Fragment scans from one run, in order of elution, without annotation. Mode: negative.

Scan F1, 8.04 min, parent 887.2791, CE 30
707.2216(100) 647.1779(58) 665.2146(34) 647.2087(33) 545.1688(31)
341.1090(30) 665.2050(17)

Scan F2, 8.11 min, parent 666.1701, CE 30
648.1675(100) 408.0912(62) 621.9788(28) 545.1762(26) 537.1132(26)
537.1457(26) 595.3073(22) 573.2936(21) 341.1034(21) 279.0674(20)
141.0224(13) 59.0126(9) 141.0148(7) 180.0560(6) 519.1350(5)

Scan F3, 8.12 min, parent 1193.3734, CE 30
1133.3560(100)

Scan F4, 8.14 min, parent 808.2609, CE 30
748.2544(100) 790.2582(75) 262.0892(26) 304.0992(24) 715.5613(9)
706.2374(9) 748.2098(9) 382.1170(9) 141.0160(8) 323.0968(6)
59.0138(5)

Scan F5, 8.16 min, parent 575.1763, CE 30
425.1251(100)

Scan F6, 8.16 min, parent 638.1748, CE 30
638.1732(100) 61.9902(88) 59.0127(10)

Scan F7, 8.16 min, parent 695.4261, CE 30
265.1422(100)

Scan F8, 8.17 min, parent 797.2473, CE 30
341.1046(100) 677.2119(46) 179.0564(37) 161.0431(24) 719.2266(23)
719.2460(23) 719.2573(16) 713.2688(9) 635.2287(9) 323.0901(8)
281.0817(8) 221.0686(7) 735.3257(6) 644.3491(6)

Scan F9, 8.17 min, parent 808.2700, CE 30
748.2567(100) 790.3181(42) 262.0888(35) 790.2561(33) 454.1560(6)

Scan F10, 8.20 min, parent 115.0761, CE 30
97.9337(100)

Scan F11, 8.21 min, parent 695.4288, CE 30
695.4298(100) 641.7546(7) 221.0634(3) 141.0158(2) 59.0142(2)

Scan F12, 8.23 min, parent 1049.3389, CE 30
869.2750(100) 989.3130(98) 827.2740(94) 971.3173(56) 809.2513(42)
707.2197(39) 665.2136(28) 971.2745(21) 827.2353(10) 809.2154(6)
647.2086(6) 141.0174(5)

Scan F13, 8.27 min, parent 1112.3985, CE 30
1011.3397(100) 993.3479(45) 1011.3817(38) 951.3166(24) 909.2791(14)
1112.3986(9) 988.7441(9) 951.3444(8) 526.1962(6) 993.3008(6)
951.2922(6) 951.3597(6) 909.3277(6)

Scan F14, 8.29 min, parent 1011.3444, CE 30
951.3322(100) 993.3273(44) 993.3535(21) 454.1611(19) 526.1724(18)
949.1838(11) 789.2264(10) 526.1828(10) 891.3655(9) 951.2645(7)
508.1826(7) 304.1042(5)

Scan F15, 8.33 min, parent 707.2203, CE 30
707.2265(100) 707.3870(7) 707.2582(1)

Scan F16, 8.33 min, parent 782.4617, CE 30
782.4612(100) 720.7797(9) 765.4185(8) 658.7892(5) 764.6577(4)

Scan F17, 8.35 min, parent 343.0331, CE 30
280.9212(100) 59.0141(79) 178.9557(75) 216.9067(47) 201.0220(45)
280.8753(40) 201.0051(34) 136.9460(19) 126.9042(13) 283.2722(13)
78.9589(7)

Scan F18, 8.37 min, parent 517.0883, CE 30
265.1465(100) 454.7940(5) 59.0125(5)

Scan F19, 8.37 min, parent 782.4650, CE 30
782.4637(100) 141.0182(1)

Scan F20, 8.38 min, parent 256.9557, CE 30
178.9805(100) 158.9231(71) 78.9596(52) 238.9492(33) 176.9309(32)
238.8704(24) 154.9510(23) 59.0144(22) 194.9378(21) 156.9783(15)
130.9542(10) 196.9070(9) 136.9362(7) 78.9221(5) 212.9005(4)
176.9463(4) 172.9040(4)

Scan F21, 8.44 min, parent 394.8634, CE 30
116.9307(100) 59.0168(71) 194.9106(50) 333.8542(39) 295.8918(37)
376.9004(28) 358.8816(27) 314.8944(25) 78.9592(9)

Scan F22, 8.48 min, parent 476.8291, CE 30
440.8399(100) 405.8344(78) 432.8788(69) 414.8259(67) 416.8351(62)
458.8260(59) 414.8939(58) 398.7655(55) 396.8482(55) 422.8754(45)
416.7855(45) 398.8650(44) 265.1443(36) 394.9217(33) 458.8170(33)
59.0139(31) 458.7990(24) 414.9197(22) 358.8820(21) 376.9181(15)
78.9589(13)

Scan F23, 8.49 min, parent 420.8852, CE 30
342.8366(100) 318.8676(18) 360.8489(13) 318.8513(12) 402.8922(7)

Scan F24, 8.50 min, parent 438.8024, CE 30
265.1463(100) 340.8298(4)

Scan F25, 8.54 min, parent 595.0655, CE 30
265.1490(100) 550.8131(25) 265.1818(18) 141.0216(13) 452.8289(8)
59.0158(6) 141.0125(4)

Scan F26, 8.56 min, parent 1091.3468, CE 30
1091.3542(100) 1073.3409(95) 1031.3204(52) 1031.3451(21) 1073.3851(10)
989.2583(7) 967.6707(7)

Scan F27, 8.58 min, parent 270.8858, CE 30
114.9339(100) 216.9156(65) 95.9772(52) 225.8052(52) 226.2426(41)
225.9507(37) 223.7591(37) 252.9126(31) 228.9570(22) 222.0934(22)
252.9243(21) 208.9067(21) 227.0490(15) 221.2755(15) 96.9723(15)
78.9578(13) 145.0133(12) 59.0161(11) 96.9615(10) 42.9991(9)
224.8983(7) 223.9880(7) 79.9648(4)

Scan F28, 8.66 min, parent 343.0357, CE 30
201.0229(100) 216.9601(89) 280.9046(61) 178.9691(58) 242.8779(47)
260.9460(42) 59.0154(41) 283.2619(29) 264.9041(28) 260.8594(28)
78.9614(27) 216.8987(13) 157.0429(11) 262.8627(7) 262.9173(7)
242.8998(7) 216.9814(6)

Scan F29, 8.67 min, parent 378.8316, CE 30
340.8256(100) 158.9250(92) 342.8638(71) 300.8468(59) 298.8859(50)
238.8898(48) 342.9314(44) 59.0135(42) 360.9279(41) 260.8633(39)
360.9127(23) 262.8525(19) 360.8327(18) 318.8570(18) 316.9608(13)
298.9465(12) 272.8714(12) 256.9002(12) 227.2188(11) 225.2558(11)
78.9571(11) 360.8567(9) 318.8474(9) 278.9282(8) 224.2239(7)
116.9308(7) 43.0004(5) 42.0032(5)

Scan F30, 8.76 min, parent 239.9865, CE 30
160.9589(100) 61.9895(67) 161.9598(67) 78.9606(61) 179.9655(39)
224.0342(30) 161.8917(28) 59.0158(22) 221.8684(22) 63.9956(14)

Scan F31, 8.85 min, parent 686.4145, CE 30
686.4160(100) 642.3865(7) 642.4090(5) 584.2721(2) 645.0525(2)
141.0125(1) 154.0755(1) 642.3601(1) 606.2240(1) 602.7566(1)
59.0147(1) 668.6954(1)

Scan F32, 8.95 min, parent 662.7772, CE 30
600.7846(100) 584.8121(99) 626.7725(77) 618.7443(51) 141.0166(33)
644.8357(26) 59.0156(24)

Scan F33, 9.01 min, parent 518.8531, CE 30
265.1476(100) 420.7881(39) 267.1414(32) 482.8235(26) 500.7740(25)
420.8105(18) 456.7975(17) 482.8568(15) 266.1562(15) 500.8409(11)
482.7952(11) 266.1390(9) 267.1568(9) 447.8070(8) 402.7670(8)
238.8903(8) 456.8507(6) 59.0150(5) 400.8289(4)

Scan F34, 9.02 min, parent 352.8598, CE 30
316.8300(100) 352.8550(92) 316.9312(74) 59.0146(60) 116.9287(57)
292.8625(35) 238.8734(27) 290.8715(26) 255.8836(25) 191.0587(21)
61.9873(20) 316.8600(18) 274.8886(17) 256.8762(17) 256.8920(17)
78.9665(14) 60.9947(12) 334.8268(9) 272.8740(9) 254.8907(8)

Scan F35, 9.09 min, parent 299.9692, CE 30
78.9587(100) 224.0308(81) 255.9077(69) 158.9201(41) 237.9542(33)
42.0028(28) 61.9856(17) 61.9923(17) 238.8935(17) 96.9704(11)
59.0142(8)

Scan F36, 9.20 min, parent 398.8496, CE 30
59.0149(100) 336.8759(84) 238.8902(81) 380.8749(78) 318.8659(64)
380.8507(54) 380.9023(49) 362.8136(48) 298.8550(48) 354.8285(47)
362.8761(37) 336.8561(37) 254.9545(32) 344.9395(28) 320.9107(27)
256.9515(24) 272.8922(23) 216.9985(22) 354.9052(19) 318.8088(18)
318.8890(18) 316.8624(18) 298.9019(17) 116.9308(16) 260.8635(16)
61.9895(12) 336.9073(9) 310.9167(9) 300.8398(9) 300.8617(9)
298.8897(9) 141.0150(6)

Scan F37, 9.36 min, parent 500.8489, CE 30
358.9279(100) 420.8462(93) 422.8354(62) 438.7822(59) 420.7923(46)
482.8449(33) 464.7667(33) 464.8163(33) 456.7722(32) 422.8601(31)
59.0138(30) 374.8929(29) 374.9663(29) 464.8695(28) 482.8104(25)
380.8053(22) 438.8223(16) 412.8812(15) 400.8797(15) 145.0986(14)
265.1523(6) 145.0915(5) 141.0151(4)

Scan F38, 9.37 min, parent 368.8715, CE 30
194.9019(100) 176.8944(43) 116.9312(41) 59.0137(17) 288.9088(12)
290.8823(10) 288.8646(7) 78.9584(6) 258.9211(6) 99.9280(5)
332.8436(5) 288.9540(5) 126.0551(5) 280.9193(5) 244.9097(4)

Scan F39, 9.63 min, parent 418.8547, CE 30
340.8326(100) 358.8406(81) 260.8614(71) 238.8919(63) 336.9388(58)
400.8837(42) 276.9279(30) 340.9207(24) 330.8659(23) 318.8586(23)
356.8577(20) 59.0162(19) 340.8814(19) 265.1553(17) 382.8311(15)
382.8887(15) 338.8519(14) 336.9044(14) 318.8323(14) 245.0555(12)
158.9247(11) 358.9797(10) 340.8581(9) 145.0992(6) 347.8460(5)

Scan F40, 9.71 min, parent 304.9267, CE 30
286.9164(100) 226.9536(42) 258.8851(14) 59.0137(4)

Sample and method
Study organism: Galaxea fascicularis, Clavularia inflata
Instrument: ABI Sciex 6600 TripleTOF
Study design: Two symbiotic corals, the stony coral Galaxea fascicularis and the soft coral Clavularia inflata, were exposed to acute heat stress (33 °C for 72 h) or kept at 27 °C. Whole holobiont metabolomes were compared to identify lineage-specific thermal responses.
Preparation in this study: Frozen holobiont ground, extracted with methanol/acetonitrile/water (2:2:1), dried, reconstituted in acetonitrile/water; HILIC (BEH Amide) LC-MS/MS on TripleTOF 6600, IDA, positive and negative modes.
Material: whole coral holobiont
Treatment: heat stress (33 °C)
Time: 72 h
Method: HILIC, negative mode
Project: Lineage-Specific Thermal Tolerance Mechanisms in Stony and Soft Corals: Insights from Photophysiology and Metabolomics
